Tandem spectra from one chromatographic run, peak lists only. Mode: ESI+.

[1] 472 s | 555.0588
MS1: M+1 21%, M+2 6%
1) 245.0704 = 100
2) 263.0876 = 35
3) 355.0705 = 31
4) 177.0281 = 12
5) 235.0146 = 12
6) 70.0624 = 6
7) 84.0420 = 6
8) 88.0368 = 6
9) 130.0447 = 6
10) 134.0346 = 6
11) 199.0712 = 6
12) 209.0003 = 6
13) 211.0122 = 6
14) 227.0607 = 6
15) 227.0756 = 6
16) 231.0270 = 6
17) 235.0362 = 6
18) 324.1557 = 6

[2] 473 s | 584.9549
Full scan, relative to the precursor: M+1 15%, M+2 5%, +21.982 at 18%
1) 176.9945 = 100
2) 292.9820 = 45
3) 274.9707 = 7
4) 370.9867 = 6
5) 370.9732 = 3
6) 584.9543 = 3

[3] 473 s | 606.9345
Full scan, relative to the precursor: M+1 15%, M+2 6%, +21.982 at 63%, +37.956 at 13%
1) 314.9720 = 100
2) 177.0001 = 5

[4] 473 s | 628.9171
1) 336.9498 = 100
2) 314.9595 = 21
3) 204.9027 = 7
4) 70.0636 = 4
5) 86.1002 = 4
6) 104.0472 = 4
7) 136.0693 = 4
8) 222.9022 = 4
9) 304.9919 = 4
10) 306.0751 = 4

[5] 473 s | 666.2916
1) 666.2895 = 100
2) 649.1071 = 21
3) 137.0694 = 14
4) 514.0602 = 14
5) 649.0820 = 14
6) 232.0876 = 7
7) 268.1673 = 7
8) 294.1714 = 7
9) 302.0541 = 7
10) 397.1254 = 7
11) 430.0257 = 7
12) 430.0519 = 7
13) 526.0386 = 7
14) 526.0644 = 7
15) 528.7720 = 7
16) 543.0591 = 7
17) 648.2374 = 7
18) 648.2660 = 7

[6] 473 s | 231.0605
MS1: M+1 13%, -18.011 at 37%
1) 70.0307 = 100
2) 70.0660 = 100
3) 97.0273 = 50

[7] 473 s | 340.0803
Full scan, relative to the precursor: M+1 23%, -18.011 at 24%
1) 131.0434 = 100
2) 84.0459 = 60
3) 130.0480 = 60
4) 153.0695 = 60
5) 181.0595 = 60
6) 113.0373 = 40
7) 125.0727 = 40
8) 199.0713 = 40
9) 44.0487 = 20
10) 46.0672 = 20
11) 76.0425 = 20
12) 85.0356 = 20
13) 109.0687 = 20
14) 111.0501 = 20
15) 128.0780 = 20
16) 138.0088 = 20
17) 145.0649 = 20
18) 153.0591 = 20

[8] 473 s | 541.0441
1) 249.0728 = 100
2) 203.0483 = 37
3) 231.0548 = 37
4) 134.0444 = 27
5) 189.0514 = 27
6) 381.0963 = 27
7) 88.0395 = 18
8) 161.0465 = 18
9) 203.0604 = 18
10) 214.0359 = 18
11) 355.0759 = 18
12) 381.0771 = 18
13) 120.0742 = 9
14) 157.0573 = 9
15) 168.0235 = 9
16) 171.0737 = 9
17) 185.0482 = 9
18) 205.0577 = 9

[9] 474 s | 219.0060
1) 84.0421 = 100
2) 136.9412 = 100
3) 65.0337 = 50
4) 70.0625 = 50
5) 84.0807 = 50
6) 118.9253 = 50
7) 121.0324 = 50
8) 136.9281 = 50
9) 146.0584 = 50

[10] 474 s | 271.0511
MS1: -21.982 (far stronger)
1) 110.0705 = 100
2) 70.0660 = 51
3) 83.0595 = 17
4) 112.0802 = 17
5) 127.9540 = 17
6) 152.0594 = 17
7) 156.0218 = 17

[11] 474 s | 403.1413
1) 70.0625 = 100
2) 70.0672 = 67
3) 231.0934 = 67
4) 81.0344 = 33
5) 97.0218 = 33
6) 136.0579 = 33
7) 167.9890 = 33
8) 213.0750 = 33

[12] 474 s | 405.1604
1) 97.0273 = 100
2) 258.1131 = 4
3) 69.0336 = 4

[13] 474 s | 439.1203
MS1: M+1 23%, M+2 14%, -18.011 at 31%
1) 84.0524 = 100
2) 239.1192 = 88
3) 84.0614 = 42
4) 97.0301 = 42
5) 168.0783 = 42
6) 421.0977 = 42
7) 122.0642 = 28
8) 128.0685 = 28
9) 128.0765 = 28
10) 130.0849 = 28
11) 147.1115 = 28
12) 209.1061 = 28
13) 239.1344 = 28
14) 266.0523 = 28
15) 284.0531 = 28
16) 284.0626 = 28
17) 305.1198 = 28
18) 305.1345 = 28

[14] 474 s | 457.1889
1) 184.0746 = 100
2) 231.0976 = 100
3) 245.0925 = 100
4) 199.1110 = 33
5) 213.0811 = 33
6) 227.1117 = 33
7) 324.1458 = 33
8) 342.1261 = 33
9) 360.1196 = 33
10) 439.0598 = 33

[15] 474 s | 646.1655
1) 484.1181 = 100
2) 136.0596 = 50
3) 171.1032 = 50
4) 306.0778 = 50
5) 354.0256 = 50
6) 442.9433 = 50
7) 442.9699 = 50
8) 484.0748 = 50
9) 526.0938 = 50
10) 602.3093 = 50
11) 646.1715 = 50

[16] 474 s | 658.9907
1) 86.0963 = 100
2) 72.0811 = 67
3) 136.0678 = 67
4) 136.0776 = 67
5) 520.2537 = 67
6) 635.3510 = 67
7) 70.0613 = 33
8) 71.0682 = 33
9) 189.0669 = 33
10) 249.1616 = 33
11) 367.0647 = 33
12) 371.1873 = 33
13) 413.7480 = 33
14) 459.2683 = 33
15) 572.2893 = 33
16) 633.3513 = 33
17) 641.1803 = 33
18) 641.3618 = 33

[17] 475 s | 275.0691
1) 97.0301 = 100
2) 131.0370 = 100
3) 100.0219 = 67
4) 112.0415 = 67
5) 70.0672 = 33
6) 80.0445 = 33
7) 81.0331 = 33
8) 84.0408 = 33
9) 85.0136 = 33
10) 113.0224 = 33
11) 113.0328 = 33
12) 114.0315 = 33
13) 142.0361 = 33
14) 144.1001 = 33
15) 172.0382 = 33
16) 177.0451 = 33

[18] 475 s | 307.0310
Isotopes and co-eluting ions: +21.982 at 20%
1) 70.0625 = 100
2) 97.0301 = 100
3) 140.0152 = 100
4) 158.0204 = 100
5) 186.0187 = 100
6) 58.9924 = 50
7) 59.0550 = 50
8) 84.0756 = 50
9) 112.0147 = 50
10) 116.0194 = 50
11) 140.0236 = 50
12) 148.0470 = 50
13) 158.0292 = 50
14) 175.1133 = 50
15) 177.0002 = 50
16) 197.0325 = 50
17) 243.0355 = 50
18) 243.0574 = 50

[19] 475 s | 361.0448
1) 126.0363 = 100
2) 245.0507 = 100
3) 70.0660 = 67
4) 116.0527 = 67
5) 142.0244 = 67
6) 160.0423 = 67
7) 181.0538 = 67
8) 71.0635 = 33
9) 93.0561 = 33
10) 99.0252 = 33
11) 100.0135 = 33
12) 108.0468 = 33
13) 152.0195 = 33
14) 160.0512 = 33
15) 200.1077 = 33
16) 203.0384 = 33
17) 212.0731 = 33
18) 269.1164 = 33

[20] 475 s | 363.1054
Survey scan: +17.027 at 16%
1) 151.0957 = 100
2) 116.0557 = 32
3) 363.1044 = 32
4) 134.0753 = 16
5) 151.1165 = 16
6) 181.0576 = 16
7) 202.0924 = 16
8) 283.1421 = 16
9) 346.0857 = 16

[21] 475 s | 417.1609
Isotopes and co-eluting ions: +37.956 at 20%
1) 70.0637 = 100
2) 199.1070 = 100
3) 227.1033 = 100
4) 70.0719 = 75
5) 134.0412 = 50
6) 302.0959 = 50
7) 70.0754 = 25
8) 205.0779 = 25
9) 205.1080 = 25
10) 227.0800 = 25
11) 227.1223 = 25
12) 284.1076 = 25
13) 285.0701 = 25
14) 330.0905 = 25
15) 337.0326 = 25
16) 399.1416 = 25

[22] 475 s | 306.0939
1) 84.0459 = 100
2) 46.0605 = 50
3) 88.0724 = 50

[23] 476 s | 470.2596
1) 84.0794 = 100
2) 97.0287 = 70
3) 97.0217 = 35
4) 113.0313 = 18
5) 130.0479 = 18
6) 177.0282 = 18
7) 282.1568 = 18
8) 298.9216 = 18
9) 314.9621 = 18
10) 337.2311 = 18
11) 341.0585 = 18
12) 354.0915 = 18

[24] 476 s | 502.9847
1) 97.0259 = 100
2) 70.0672 = 40
3) 130.0944 = 20
4) 243.0135 = 20
5) 274.9684 = 20

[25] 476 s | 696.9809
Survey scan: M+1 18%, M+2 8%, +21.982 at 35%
1) 405.0023 = 100
2) 97.0314 = 60
3) 292.9749 = 27
4) 274.9754 = 22
5) 292.9869 = 22
6) 176.9889 = 16
7) 307.0298 = 16
8) 274.9638 = 11
9) 372.9273 = 11
10) 372.9680 = 11
11) 483.0085 = 11
12) 483.0363 = 11
13) 580.9882 = 11
14) 70.0601 = 5
15) 209.0592 = 5
16) 213.0195 = 5
17) 227.0608 = 5
18) 386.9756 = 5

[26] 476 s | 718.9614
1) 314.9671 = 100
2) 426.9803 = 69
3) 427.0006 = 48
4) 347.0299 = 11
5) 296.9424 = 5
6) 394.9191 = 5
7) 427.0441 = 5
8) 427.0790 = 5
9) 716.8004 = 5
10) 718.9653 = 5

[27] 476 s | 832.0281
1) 428.0378 = 100
2) 427.9942 = 61
3) 427.0093 = 49
4) 86.0950 = 17
5) 120.0758 = 9
6) 136.0546 = 9
7) 348.0673 = 9
8) 427.0238 = 9
9) 503.1083 = 9
10) 655.8625 = 9
11) 832.0252 = 9

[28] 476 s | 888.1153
1) 484.1178 = 100
2) 355.0652 = 40
3) 484.1395 = 40
4) 86.0963 = 20
5) 86.1041 = 20
6) 428.0088 = 20
7) 829.4007 = 20
8) 854.7883 = 20
9) 884.4911 = 20

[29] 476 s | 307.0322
1) 59.0582 = 100
2) 140.0135 = 67
3) 140.0251 = 67
4) 186.0167 = 67
5) 214.0257 = 67
6) 58.9935 = 33
7) 59.0636 = 33
8) 97.0273 = 33
9) 112.0176 = 33
10) 116.0148 = 33
11) 130.0479 = 33
12) 136.0661 = 33
13) 144.0090 = 33
14) 158.0185 = 33
15) 167.9998 = 33
16) 175.1244 = 33
17) 186.0243 = 33
18) 243.0267 = 33

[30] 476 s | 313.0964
1) 95.0648 = 100
2) 138.0947 = 100
3) 295.0253 = 67
4) 84.0408 = 33
5) 86.0911 = 33
6) 146.0227 = 33
7) 180.0078 = 33

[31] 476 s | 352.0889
1) 108.0570 = 100
2) 140.0834 = 100
3) 86.0337 = 50
4) 97.0245 = 50
5) 98.9832 = 50
6) 112.0176 = 50
7) 134.0216 = 50
8) 140.0701 = 50
9) 176.0330 = 50
10) 176.0796 = 50
11) 176.0890 = 50
12) 220.0894 = 50
13) 236.1060 = 50

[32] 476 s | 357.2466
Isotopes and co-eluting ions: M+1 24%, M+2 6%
1) 229.1513 = 100
2) 70.0672 = 67
3) 84.0807 = 67
4) 152.0749 = 67
5) 229.1407 = 67
6) 72.0823 = 33
7) 129.1010 = 33
8) 142.0779 = 33
9) 170.0845 = 33
10) 207.1052 = 33
11) 226.1470 = 33
12) 270.1523 = 33
13) 298.1665 = 33

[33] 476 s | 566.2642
1) 70.0672 = 100
2) 233.1142 = 100
3) 274.0232 = 100
4) 130.0319 = 50
5) 176.0368 = 50
6) 270.1361 = 50
7) 436.2140 = 50
8) 499.7477 = 50

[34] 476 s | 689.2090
1) 689.2118 = 100
2) 70.0625 = 6
3) 86.0924 = 3
4) 89.0563 = 3
5) 104.0515 = 3
6) 129.0978 = 3
7) 204.0949 = 3
8) 360.1354 = 3
9) 397.2291 = 3
10) 449.2202 = 3
11) 687.0738 = 3

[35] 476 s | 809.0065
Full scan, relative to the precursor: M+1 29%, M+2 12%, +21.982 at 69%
1) 404.9994 = 100
2) 97.0287 = 42
3) 484.9623 = 33
4) 292.9773 = 25
5) 227.0693 = 17
6) 274.9778 = 17
7) 307.0101 = 17
8) 307.0249 = 17
9) 484.9963 = 17
10) 501.0334 = 17
11) 209.0389 = 8
12) 289.0316 = 8
13) 314.9796 = 8
14) 325.0470 = 8
15) 689.1823 = 8
16) 711.0070 = 8

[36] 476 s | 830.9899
1) 426.9890 = 100
2) 506.9515 = 6
3) 227.0566 = 3
4) 227.0693 = 3
5) 329.0061 = 3
6) 700.9857 = 3

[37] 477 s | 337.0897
1) 125.0868 = 100
2) 97.0328 = 33
3) 108.0497 = 33
4) 108.0439 = 22
5) 204.9028 = 22
6) 221.0996 = 22
7) 59.0593 = 11
8) 70.0601 = 11
9) 98.0293 = 11
10) 124.0329 = 11
11) 158.0857 = 11
12) 162.0717 = 11
13) 182.0801 = 11
14) 203.0764 = 11
15) 257.1161 = 11
16) 337.0919 = 11

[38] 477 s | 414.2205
1) 70.0648 = 100
2) 136.0677 = 100
3) 264.1098 = 100
4) 129.0994 = 67
5) 241.0657 = 67
6) 246.1033 = 67
7) 72.0787 = 33
8) 84.0833 = 33
9) 86.0872 = 33
10) 97.0218 = 33
11) 98.0599 = 33
12) 110.0660 = 33
13) 120.0589 = 33
14) 130.0528 = 33
15) 143.0427 = 33
16) 144.0680 = 33
17) 156.0744 = 33
18) 183.1435 = 33

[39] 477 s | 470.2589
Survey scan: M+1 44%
1) 84.0807 = 100
2) 337.2131 = 14
3) 70.0613 = 7
4) 152.0542 = 7
5) 187.1011 = 7
6) 213.1324 = 7
7) 232.0385 = 7
8) 244.1650 = 7
9) 270.0554 = 7
10) 314.9547 = 7
11) 395.0728 = 7

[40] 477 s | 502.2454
1) 244.1584 = 100
2) 502.2452 = 100
3) 70.0625 = 50
4) 97.0301 = 50
5) 387.1968 = 50
6) 484.2262 = 50

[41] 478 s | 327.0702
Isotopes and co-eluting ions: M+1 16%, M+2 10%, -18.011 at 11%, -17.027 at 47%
1) 97.0273 = 100
2) 98.9832 = 100
3) 97.0356 = 75
4) 96.0401 = 50
5) 98.0362 = 50
6) 115.0587 = 50
7) 184.0670 = 50
8) 58.0678 = 25
9) 88.0435 = 25
10) 109.0746 = 25
11) 112.0489 = 25
12) 166.0621 = 25
13) 169.0689 = 25
14) 212.0587 = 25

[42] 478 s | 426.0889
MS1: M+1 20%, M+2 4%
1) 214.0791 = 100
2) 186.0819 = 32
3) 97.0273 = 31
4) 114.0600 = 28
5) 211.0674 = 16
6) 265.0950 = 14
7) 408.0935 = 9
8) 239.0713 = 9
9) 426.0923 = 9
10) 96.0415 = 7
11) 136.0595 = 7
12) 237.0939 = 7
13) 85.0330 = 6
14) 170.0424 = 6
15) 187.0723 = 6
16) 196.0730 = 6
17) 247.0698 = 6
18) 363.0588 = 6

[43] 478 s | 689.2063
1) 689.2120 = 100
2) 86.0976 = 5
3) 70.0613 = 3
4) 104.0501 = 3
5) 235.1095 = 3
6) 304.1362 = 3
7) 428.0031 = 3
8) 486.1080 = 3
9) 661.3767 = 3

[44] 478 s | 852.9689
1) 448.9642 = 100
2) 852.9695 = 90
3) 528.9274 = 75
4) 448.9463 = 59
5) 86.0963 = 30
6) 528.9047 = 30
7) 426.9745 = 15
8) 427.0007 = 15
9) 528.9564 = 15
10) 528.9855 = 15
11) 719.8398 = 15

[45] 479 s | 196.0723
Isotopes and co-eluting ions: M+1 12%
1) 98.0933 = 100
2) 70.0661 = 16
3) 44.0469 = 9
4) 98.9805 = 9
5) 56.0543 = 7
6) 196.0712 = 7
7) 56.0480 = 4
8) 150.0664 = 4
9) 160.9503 = 4

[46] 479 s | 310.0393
1) 176.9947 = 100
2) 97.0260 = 8
3) 158.9829 = 4
4) 98.9819 = 3

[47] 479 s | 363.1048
1) 151.0993 = 100
2) 185.0464 = 13
3) 202.1005 = 13
4) 283.1445 = 13
5) 97.0246 = 6
6) 133.0523 = 6
7) 134.0673 = 6
8) 162.0915 = 6
9) 193.1015 = 6
10) 202.0845 = 6
11) 229.1089 = 6
12) 230.0756 = 6
13) 231.0571 = 6
14) 247.1009 = 6
15) 247.1230 = 6
16) 250.1075 = 6
17) 345.0801 = 6

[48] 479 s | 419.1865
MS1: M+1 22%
1) 175.1245 = 100
2) 304.1535 = 100
3) 158.1017 = 67
4) 70.0649 = 33
5) 112.0356 = 33
6) 115.0829 = 33
7) 192.0815 = 33
8) 206.0410 = 33
9) 206.0571 = 33
10) 207.0872 = 33
11) 224.0600 = 33
12) 245.0772 = 33
13) 249.0907 = 33
14) 273.1007 = 33
15) 358.1783 = 33
16) 401.1685 = 33
17) 402.1514 = 33
18) 402.1965 = 33

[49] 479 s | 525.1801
1) 120.0466 = 100
2) 426.9777 = 76
3) 329.0166 = 46
4) 427.0184 = 46
5) 136.0678 = 31
6) 343.1069 = 31
7) 428.0440 = 31
8) 70.0661 = 15
9) 200.9315 = 15
10) 214.0731 = 15
11) 227.0546 = 15
12) 241.0789 = 15
13) 249.0330 = 15
14) 296.9451 = 15
15) 298.9098 = 15
16) 388.1267 = 15
17) 428.0586 = 15
18) 444.2279 = 15

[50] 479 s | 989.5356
1) 641.3656 = 100
2) 948.3684 = 100
3) 962.6723 = 100
4) 972.6650 = 100
5) 972.8096 = 100
6) 972.9543 = 100
7) 989.5358 = 100
8) 72.0776 = 50
9) 86.1029 = 50
10) 326.1960 = 50
11) 354.1976 = 50
12) 356.1971 = 50
13) 641.3372 = 50
14) 641.3905 = 50
15) 642.3589 = 50
16) 724.3603 = 50
17) 838.0804 = 50
18) 962.3802 = 50

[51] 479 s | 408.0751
1) 196.0670 = 100
2) 207.0546 = 25
3) 235.0405 = 25
4) 276.0950 = 25
5) 84.0395 = 12
6) 97.0259 = 12
7) 149.0180 = 12
8) 150.0645 = 12
9) 176.9870 = 12
10) 210.0743 = 12
11) 225.1295 = 12
12) 241.0831 = 12
13) 253.1209 = 12
14) 277.0930 = 12
15) 292.0952 = 12
16) 310.0807 = 12
17) 408.0764 = 12

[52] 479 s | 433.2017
1) 433.1992 = 100
2) 175.1076 = 75
3) 158.0892 = 50
4) 221.0891 = 50
5) 231.1018 = 50
6) 304.1483 = 50
7) 416.1666 = 50
8) 70.0589 = 25
9) 136.0579 = 25
10) 167.0813 = 25
11) 175.1169 = 25
12) 221.1163 = 25
13) 226.1153 = 25
14) 245.0924 = 25
15) 304.1631 = 25
16) 398.1595 = 25
17) 415.1180 = 25
18) 415.2097 = 25

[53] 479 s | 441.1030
1) 241.0961 = 100
2) 70.0613 = 50
3) 100.0373 = 50
4) 179.0438 = 50
5) 196.0710 = 50
6) 196.0808 = 50
7) 211.0796 = 50
8) 229.0853 = 50
9) 245.0638 = 50
10) 267.0386 = 50
11) 271.1463 = 50
12) 313.1591 = 50
13) 325.1483 = 50

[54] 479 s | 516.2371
1) 70.0672 = 100
2) 401.1935 = 100
3) 401.2132 = 100
4) 56.0490 = 50
5) 104.0587 = 50
6) 216.0802 = 50
7) 383.2087 = 50

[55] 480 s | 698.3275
1) 504.2815 = 100
2) 520.1156 = 100
3) 70.0636 = 50
4) 97.0314 = 50
5) 160.0974 = 50
6) 221.0870 = 50
7) 302.8680 = 50
8) 355.0705 = 50
9) 368.9596 = 50
10) 426.9802 = 50
11) 472.0125 = 50
12) 544.9701 = 50
13) 645.2820 = 50
14) 665.6732 = 50
15) 676.8246 = 50

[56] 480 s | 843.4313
1) 843.3561 = 100
2) 843.2296 = 67
3) 843.3969 = 67
4) 843.4173 = 67
5) 843.0460 = 33
6) 843.7030 = 33

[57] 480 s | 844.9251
1) 86.0950 = 100
2) 120.0773 = 100
3) 431.1718 = 100
4) 413.1649 = 50
5) 629.8512 = 50
6) 629.8759 = 50
7) 670.2892 = 50
8) 676.0315 = 50
9) 709.4154 = 50
10) 844.9198 = 50

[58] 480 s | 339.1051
1) 72.0823 = 100
2) 170.0570 = 92
3) 165.0531 = 7
4) 208.0912 = 7
5) 83.0838 = 4
6) 86.0063 = 4
7) 119.0524 = 4
8) 127.0622 = 4
9) 132.0023 = 4
10) 145.0615 = 4
11) 146.0210 = 4
12) 162.0842 = 4
13) 162.0949 = 4
14) 184.0631 = 4
15) 184.0764 = 4

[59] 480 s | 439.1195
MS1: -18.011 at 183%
1) 84.0536 = 100
2) 239.1147 = 100
3) 150.1024 = 75
4) 192.0697 = 75
5) 227.1180 = 75
6) 421.1205 = 75
7) 97.0217 = 50
8) 100.0472 = 50
9) 126.0599 = 50
10) 128.0732 = 50
11) 148.0623 = 50
12) 168.0818 = 50
13) 178.0730 = 50
14) 208.0628 = 50
15) 209.0978 = 50
16) 227.1031 = 50
17) 260.1080 = 50
18) 284.0554 = 50

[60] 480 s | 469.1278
1) 257.1250 = 100
2) 469.1227 = 100
3) 84.0536 = 50
4) 257.0957 = 50
5) 145.0936 = 25
6) 146.0719 = 25
7) 152.0472 = 25
8) 214.0832 = 25
9) 222.0324 = 25
10) 239.1038 = 25
11) 257.0529 = 25
12) 283.1301 = 25
13) 329.9882 = 25
14) 394.0762 = 25

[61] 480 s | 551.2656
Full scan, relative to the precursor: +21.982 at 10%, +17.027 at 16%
1) 551.2702 = 100
2) 147.1098 = 80
3) 348.1826 = 80
4) 348.2036 = 60
5) 431.2214 = 40
6) 84.0755 = 20
7) 130.0816 = 20
8) 198.1247 = 20
9) 226.1132 = 20
10) 234.1344 = 20
11) 243.1274 = 20
12) 243.1493 = 20
13) 244.1232 = 20
14) 275.0127 = 20
15) 293.1047 = 20
16) 330.1771 = 20
17) 331.1481 = 20
18) 393.1562 = 20

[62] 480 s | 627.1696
1) 498.1406 = 100
2) 223.0701 = 60
3) 498.1124 = 60
4) 498.1625 = 60
5) 381.0825 = 40
6) 627.1703 = 40
7) 134.0265 = 20
8) 136.0595 = 20
9) 155.0788 = 20
10) 203.0443 = 20
11) 204.0728 = 20
12) 231.0398 = 20
13) 235.0211 = 20
14) 257.0574 = 20
15) 308.0846 = 20
16) 320.0727 = 20
17) 354.0624 = 20
18) 354.0862 = 20

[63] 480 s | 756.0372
1) 86.0937 = 100
2) 70.0648 = 67
3) 352.1137 = 67
4) 136.0710 = 33
5) 136.0775 = 33
6) 186.1183 = 33
7) 487.3108 = 33
8) 531.2891 = 33
9) 546.2141 = 33
10) 548.3279 = 33
11) 577.2751 = 33
12) 588.2728 = 33
13) 592.3322 = 33
14) 690.3669 = 33
15) 742.7457 = 33
16) 753.8702 = 33

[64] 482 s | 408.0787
1) 196.0712 = 100
2) 214.0752 = 22
3) 276.1000 = 22
4) 97.0274 = 11
5) 104.0516 = 11
6) 126.0474 = 11
7) 128.0606 = 11
8) 132.0444 = 11
9) 148.0556 = 11
10) 149.0198 = 11
11) 150.0543 = 11
12) 150.0767 = 11
13) 176.9928 = 11
14) 195.0807 = 11
15) 207.0508 = 11
16) 225.1213 = 11
17) 238.1012 = 11
18) 246.1034 = 11

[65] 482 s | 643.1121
1) 514.0480 = 100
2) 514.0927 = 100
3) 308.0873 = 75
4) 336.0222 = 75
5) 643.1070 = 75
6) 112.0505 = 50
7) 136.0662 = 50
8) 179.0458 = 50
9) 302.0422 = 50
10) 336.0506 = 50
11) 568.1052 = 50
12) 113.0463 = 25
13) 136.0514 = 25
14) 231.0401 = 25
15) 231.0529 = 25
16) 233.0114 = 25
17) 306.0705 = 25
18) 308.1095 = 25

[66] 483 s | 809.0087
1) 405.0050 = 100
2) 405.0305 = 36
3) 97.0273 = 28
4) 97.0328 = 28
5) 274.9800 = 28
6) 484.9498 = 28
7) 484.9684 = 28
8) 307.0273 = 18
9) 405.0474 = 18
10) 84.0420 = 9
11) 112.0474 = 9
12) 212.0443 = 9
13) 227.0650 = 9
14) 227.0735 = 9
15) 292.9652 = 9
16) 307.0494 = 9
17) 426.9802 = 9
18) 500.9987 = 9

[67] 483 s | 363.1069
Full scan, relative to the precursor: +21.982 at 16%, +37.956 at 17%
1) 151.0972 = 100
2) 134.0670 = 45
3) 202.1021 = 45
4) 70.0600 = 30
5) 193.1050 = 30
6) 230.0837 = 30
7) 230.0965 = 30
8) 247.1269 = 30
9) 265.1175 = 30
10) 71.0645 = 15
11) 72.0810 = 15
12) 88.0354 = 15
13) 97.0230 = 15
14) 161.0766 = 15
15) 176.0832 = 15
16) 195.1510 = 15
17) 202.0801 = 15
18) 205.1097 = 15

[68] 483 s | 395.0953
1) 183.0881 = 100
2) 70.0718 = 40
3) 166.0564 = 40
4) 183.0634 = 40
5) 395.1001 = 40
6) 70.0577 = 20
7) 97.0258 = 20
8) 138.0648 = 20
9) 166.0637 = 20
10) 184.0743 = 20
11) 195.0882 = 20
12) 225.0871 = 20
13) 234.0826 = 20
14) 262.0695 = 20
15) 297.0728 = 20
16) 297.1019 = 20

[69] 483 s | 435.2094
1) 70.0647 = 100
2) 72.0822 = 100
3) 84.0780 = 100
4) 102.0529 = 100
5) 126.0472 = 100
6) 126.0629 = 100
7) 133.0552 = 100
8) 315.1613 = 100

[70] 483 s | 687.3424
1) 359.1463 = 100
2) 104.0528 = 67
3) 426.9885 = 67
4) 558.1204 = 67
5) 558.1569 = 67
6) 70.0612 = 33
7) 72.0798 = 33
8) 86.0910 = 33
9) 120.0772 = 33
10) 129.1040 = 33
11) 136.0610 = 33
12) 136.0725 = 33
13) 146.0616 = 33
14) 185.0881 = 33
15) 187.1470 = 33
16) 226.1150 = 33
17) 244.0812 = 33
18) 257.1292 = 33

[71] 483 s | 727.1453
1) 147.1113 = 100
2) 130.0847 = 18
3) 72.0750 = 6
4) 84.0754 = 6
5) 86.0936 = 6
6) 186.0739 = 6
7) 404.9876 = 6
8) 425.9901 = 6
9) 551.1013 = 6
10) 658.2679 = 6
11) 727.1488 = 6

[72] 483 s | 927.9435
1) 927.9438 = 100
2) 690.2258 = 7
3) 893.3259 = 7
4) 911.2863 = 7
5) 911.3287 = 7
6) 911.3627 = 7

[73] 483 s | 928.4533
1) 70.0636 = 100
2) 507.9765 = 100
3) 528.1932 = 100
4) 749.2773 = 100
5) 761.3613 = 100
6) 799.3969 = 100
7) 911.2948 = 100

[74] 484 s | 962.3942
1) 962.4043 = 100
2) 374.1626 = 56
3) 627.2857 = 27
4) 528.1965 = 12
5) 242.1159 = 8
6) 254.1612 = 8
7) 341.1879 = 8
8) 375.1608 = 8
9) 375.1717 = 8
10) 435.1722 = 8
11) 435.2162 = 8
12) 628.2891 = 8
13) 628.3455 = 8
14) 698.3754 = 8
15) 842.3964 = 8
16) 911.4390 = 8
17) 374.1354 = 8
18) 86.0949 = 4

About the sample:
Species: Homo sapiens
Acquired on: ABI Sciex 6600 TripleTOF
Strain: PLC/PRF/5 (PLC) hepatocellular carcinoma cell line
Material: Cultured cells
Genotype: circLARP2 knockout
Sample: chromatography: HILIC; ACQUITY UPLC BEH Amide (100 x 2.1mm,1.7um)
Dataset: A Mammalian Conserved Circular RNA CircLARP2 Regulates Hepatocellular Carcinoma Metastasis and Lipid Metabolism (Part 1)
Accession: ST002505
